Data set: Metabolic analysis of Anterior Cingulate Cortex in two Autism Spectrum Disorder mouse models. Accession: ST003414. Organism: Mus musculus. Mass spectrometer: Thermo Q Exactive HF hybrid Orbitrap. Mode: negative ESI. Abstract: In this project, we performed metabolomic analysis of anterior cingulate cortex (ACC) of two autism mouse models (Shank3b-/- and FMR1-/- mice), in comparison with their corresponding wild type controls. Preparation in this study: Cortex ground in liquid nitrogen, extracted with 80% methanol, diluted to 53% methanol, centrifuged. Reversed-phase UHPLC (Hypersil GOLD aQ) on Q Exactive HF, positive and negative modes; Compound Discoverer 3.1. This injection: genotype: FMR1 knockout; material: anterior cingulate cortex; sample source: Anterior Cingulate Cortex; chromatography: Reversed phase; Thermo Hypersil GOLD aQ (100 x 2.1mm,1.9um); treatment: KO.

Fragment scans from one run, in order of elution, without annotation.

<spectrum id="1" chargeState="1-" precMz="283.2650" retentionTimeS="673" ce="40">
<mzs>283.342 283.265 283.206 283.191</mzs>
<intensities>53 10000 54 130</intensities>
</spectrum>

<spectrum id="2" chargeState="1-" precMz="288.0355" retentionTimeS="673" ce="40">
<mzs>288.035 224.041 192.812 142.925 137.066</mzs>
<intensities>10000 1887 2059 4404 2067</intensities>
</spectrum>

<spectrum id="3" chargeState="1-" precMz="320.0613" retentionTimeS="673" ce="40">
<mzs>309.903 302.292 221.984 142.925 90.070</mzs>
<intensities>7451 10000 6875 9858 6440</intensities>
</spectrum>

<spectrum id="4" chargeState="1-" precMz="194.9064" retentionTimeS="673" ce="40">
<mzs>194.906 177.017 176.896 144.855 139.012 131.014 59.014</mzs>
<intensities>10000 2146 6357 1613 1820 3376 1761</intensities>
</spectrum>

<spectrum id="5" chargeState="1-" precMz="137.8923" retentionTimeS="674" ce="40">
<mzs>137.892 73.237 65.298 56.318</mzs>
<intensities>10000 1227 1199 1243</intensities>
</spectrum>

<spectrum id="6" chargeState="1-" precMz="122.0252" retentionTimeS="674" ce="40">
<mzs>122.025 94.030 66.035</mzs>
<intensities>7964 10000 2101</intensities>
</spectrum>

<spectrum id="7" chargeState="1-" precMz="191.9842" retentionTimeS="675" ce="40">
<mzs>143.611 111.164 107.927 71.608 65.079 59.777 59.014</mzs>
<intensities>429 438 640 404 435 361 10000</intensities>
</spectrum>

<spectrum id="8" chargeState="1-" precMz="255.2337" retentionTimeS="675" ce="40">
<mzs>255.311 255.234 255.170 255.146</mzs>
<intensities>127 10000 67 74</intensities>
</spectrum>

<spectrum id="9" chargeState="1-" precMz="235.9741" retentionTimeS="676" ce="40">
<mzs>235.974 208.951 191.985 60.017 59.014</mzs>
<intensities>486 307 764 177 10000</intensities>
</spectrum>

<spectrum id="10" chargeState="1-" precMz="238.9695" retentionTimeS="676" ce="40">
<mzs>208.183 194.907 172.950 157.203 129.904 116.929 108.925 96.963 80.966 59.014</mzs>
<intensities>454 1613 626 409 435 3030 435 460 497 10000</intensities>
</spectrum>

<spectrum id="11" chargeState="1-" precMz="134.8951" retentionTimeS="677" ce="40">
<mzs>134.895 117.918 99.926</mzs>
<intensities>10000 64 544</intensities>
</spectrum>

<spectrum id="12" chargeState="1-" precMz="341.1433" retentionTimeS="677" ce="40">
<mzs>341.144 304.282 277.955 218.160 183.013 89.025</mzs>
<intensities>10000 1632 1638 1808 3335 1799</intensities>
</spectrum>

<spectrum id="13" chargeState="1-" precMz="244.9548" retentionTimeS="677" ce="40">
<mzs>244.955 148.109 144.924 143.925 142.925 142.891 141.928 54.927</mzs>
<intensities>4685 158 169 809 10000 197 192 130</intensities>
</spectrum>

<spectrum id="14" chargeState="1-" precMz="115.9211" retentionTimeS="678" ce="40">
<mzs>115.921 100.926 99.926</mzs>
<intensities>10000 143 4011</intensities>
</spectrum>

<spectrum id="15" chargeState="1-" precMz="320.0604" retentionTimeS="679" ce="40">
<mzs>174.025 143.108 142.925 100.149 82.378 59.571 56.401 53.759</mzs>
<intensities>7979 10000 7632 6924 6997 6636 7275 5522</intensities>
</spectrum>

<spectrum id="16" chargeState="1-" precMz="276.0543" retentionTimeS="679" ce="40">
<mzs>276.055 244.029 232.047 145.030 144.033 143.925 142.925 131.014 130.018 127.027 96.997 82.988</mzs>
<intensities>4858 973 2571 4524 3831 1337 1153 10000 7568 1066 857 978</intensities>
</spectrum>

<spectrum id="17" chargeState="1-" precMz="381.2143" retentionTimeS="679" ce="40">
<mzs>275.245 142.925 73.074 59.014</mzs>
<intensities>1172 1315 1332 10000</intensities>
</spectrum>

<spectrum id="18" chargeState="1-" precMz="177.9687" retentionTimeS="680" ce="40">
<mzs>146.165 108.064 86.896 59.014</mzs>
<intensities>609 558 551 10000</intensities>
</spectrum>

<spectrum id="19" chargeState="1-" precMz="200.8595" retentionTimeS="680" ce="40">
<mzs>200.860 100.926 99.926 59.014</mzs>
<intensities>6963 345 10000 318</intensities>
</spectrum>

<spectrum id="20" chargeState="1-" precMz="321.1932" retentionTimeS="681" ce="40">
<mzs>321.193 303.182 182.058 142.926 76.970 71.912 56.017</mzs>
<intensities>10000 4600 1761 1873 4727 1511 2051</intensities>
</spectrum>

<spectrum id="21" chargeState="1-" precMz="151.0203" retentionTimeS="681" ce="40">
<mzs>136.017 132.013 131.014 118.900 90.955</mzs>
<intensities>2573 3481 10000 1067 712</intensities>
</spectrum>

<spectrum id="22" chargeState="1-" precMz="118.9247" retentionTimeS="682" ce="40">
<mzs>118.925 101.931 101.924 99.926</mzs>
<intensities>10000 79 361 230</intensities>
</spectrum>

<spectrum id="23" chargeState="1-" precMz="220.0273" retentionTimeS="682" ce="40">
<mzs>220.027 202.852 202.017 165.813 143.925 142.926 117.929 89.002 88.006</mzs>
<intensities>10000 236 392 196 736 293 441 751 407</intensities>
</spectrum>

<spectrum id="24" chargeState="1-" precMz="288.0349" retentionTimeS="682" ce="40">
<mzs>288.036 211.488 142.926 142.093 76.782 51.321 50.261</mzs>
<intensities>10000 2137 2671 1843 1823 2217 1896</intensities>
</spectrum>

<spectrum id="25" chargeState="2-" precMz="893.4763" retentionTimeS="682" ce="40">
<mzs>1536.778 893.467 884.966 884.471 876.462 875.956 151.089</mzs>
<intensities>2883 8237 10000 8579 3972 6997 3779</intensities>
</spectrum>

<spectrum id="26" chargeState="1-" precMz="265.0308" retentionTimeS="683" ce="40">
<mzs>265.030 221.026 220.903 142.925 133.010 131.015 80.965 54.004</mzs>
<intensities>3064 2600 1378 3042 10000 1940 1696 803</intensities>
</spectrum>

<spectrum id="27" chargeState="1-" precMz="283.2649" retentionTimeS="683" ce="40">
<mzs>283.265 70.815</mzs>
<intensities>10000 111</intensities>
</spectrum>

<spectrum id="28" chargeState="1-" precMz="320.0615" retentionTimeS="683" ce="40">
<mzs>302.293 173.960 114.180 73.075 62.589</mzs>
<intensities>10000 3604 4929 3550 4048</intensities>
</spectrum>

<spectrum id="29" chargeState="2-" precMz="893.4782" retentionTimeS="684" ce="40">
<mzs>1331.972 893.474 884.970 884.469 876.455 863.069 577.665 556.855 369.939 165.104 126.526</mzs>
<intensities>2782 10000 5803 4139 3583 3318 2582 3084 2657 2867 2680</intensities>
</spectrum>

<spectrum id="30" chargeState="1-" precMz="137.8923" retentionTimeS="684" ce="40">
<mzs>137.892 99.313 94.114 78.722 76.864 58.660</mzs>
<intensities>10000 1074 1176 1038 941 1027</intensities>
</spectrum>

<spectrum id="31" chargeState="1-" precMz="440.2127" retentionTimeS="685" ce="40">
<mzs>440.214 422.201 418.945 183.237 128.873 105.032 82.106</mzs>
<intensities>10000 7280 2732 2842 2798 2578 2888</intensities>
</spectrum>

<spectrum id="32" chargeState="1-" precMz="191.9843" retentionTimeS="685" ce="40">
<mzs>179.053 144.503 115.922 74.128 68.470 59.014 58.201 53.391</mzs>
<intensities>424 386 367 367 353 10000 365 415</intensities>
</spectrum>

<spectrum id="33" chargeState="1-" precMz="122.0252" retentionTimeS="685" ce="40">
<mzs>122.025 94.030 66.035 53.046</mzs>
<intensities>8584 10000 6274 1246</intensities>
</spectrum>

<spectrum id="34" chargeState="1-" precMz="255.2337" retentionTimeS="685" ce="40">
<mzs>255.300 255.234</mzs>
<intensities>123 10000</intensities>
</spectrum>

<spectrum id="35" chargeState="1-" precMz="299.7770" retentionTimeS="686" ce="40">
<mzs>299.776 262.986 199.853 65.904</mzs>
<intensities>3330 1409 10000 1488</intensities>
</spectrum>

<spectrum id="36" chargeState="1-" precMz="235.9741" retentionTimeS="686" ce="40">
<mzs>235.974 208.951 191.984 60.017 59.014</mzs>
<intensities>458 260 778 185 10000</intensities>
</spectrum>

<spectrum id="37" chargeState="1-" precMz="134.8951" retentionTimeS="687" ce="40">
<mzs>134.895 117.919 99.926</mzs>
<intensities>10000 66 533</intensities>
</spectrum>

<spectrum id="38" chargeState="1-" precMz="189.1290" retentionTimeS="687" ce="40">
<mzs>189.129 174.992 161.082 161.063 130.945 126.930 121.067 115.921 59.014</mzs>
<intensities>10000 1077 1169 1013 1490 1802 1231 1982 1271</intensities>
</spectrum>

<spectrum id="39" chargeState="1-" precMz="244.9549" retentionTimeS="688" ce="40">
<mzs>244.955 214.946 159.927 143.925 142.925 141.929 60.948</mzs>
<intensities>4646 235 155 724 10000 210 130</intensities>
</spectrum>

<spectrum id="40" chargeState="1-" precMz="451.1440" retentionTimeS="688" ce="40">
<mzs>451.143 210.001 116.929 115.921 99.926 79.868</mzs>
<intensities>2380 1589 10000 4587 7578 1495</intensities>
</spectrum>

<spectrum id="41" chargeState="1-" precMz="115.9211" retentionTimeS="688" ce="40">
<mzs>115.921 100.926 99.926</mzs>
<intensities>10000 110 4045</intensities>
</spectrum>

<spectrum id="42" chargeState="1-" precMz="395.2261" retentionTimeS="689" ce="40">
<mzs>271.208 199.894 153.869 145.826 65.952 53.042</mzs>
<intensities>10000 7729 7402 9229 7954 7339</intensities>
</spectrum>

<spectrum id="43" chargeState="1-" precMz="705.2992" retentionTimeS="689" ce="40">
<mzs>625.688 380.764 374.120 302.305 291.765 85.030 83.115</mzs>
<intensities>4929 6235 4780 10000 5181 9194 4812</intensities>
</spectrum>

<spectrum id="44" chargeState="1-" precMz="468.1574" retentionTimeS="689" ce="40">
<mzs>126.718 119.383 92.240 87.819 80.955 71.621 54.251</mzs>
<intensities>10000 9517 9385 9253 9517 8296 8130</intensities>
</spectrum>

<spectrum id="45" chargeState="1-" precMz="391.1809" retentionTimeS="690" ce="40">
<mzs>391.175 309.209 291.198 172.947 93.993 80.966 60.904 57.946</mzs>
<intensities>7607 5166 4932 4116 3662 10000 4006 4324</intensities>
</spectrum>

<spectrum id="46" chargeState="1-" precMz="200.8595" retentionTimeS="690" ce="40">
<mzs>200.860 100.926 99.926 59.014</mzs>
<intensities>6602 370 10000 284</intensities>
</spectrum>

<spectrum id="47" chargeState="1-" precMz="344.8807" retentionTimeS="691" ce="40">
<mzs>344.883 142.925 116.063 80.966</mzs>
<intensities>2539 10000 1506 1400</intensities>
</spectrum>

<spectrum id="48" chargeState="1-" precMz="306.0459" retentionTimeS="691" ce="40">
<mzs>306.045 302.274 288.036 175.021 174.025 142.926 131.014 130.017 96.990</mzs>
<intensities>2900 1733 8999 9194 10000 1246 2419 2881 1377</intensities>
</spectrum>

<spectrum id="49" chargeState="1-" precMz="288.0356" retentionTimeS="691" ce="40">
<mzs>288.035 175.224 172.910 153.055 142.925</mzs>
<intensities>10000 1494 1544 1799 3066</intensities>
</spectrum>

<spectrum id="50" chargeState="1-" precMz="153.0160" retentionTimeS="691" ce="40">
<mzs>153.016 133.010 82.091 80.965</mzs>
<intensities>1595 10000 479 435</intensities>
</spectrum>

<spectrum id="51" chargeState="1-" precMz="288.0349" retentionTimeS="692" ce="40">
<mzs>288.035 244.533 105.290 62.512 51.521</mzs>
<intensities>10000 1832 1538 1660 1571</intensities>
</spectrum>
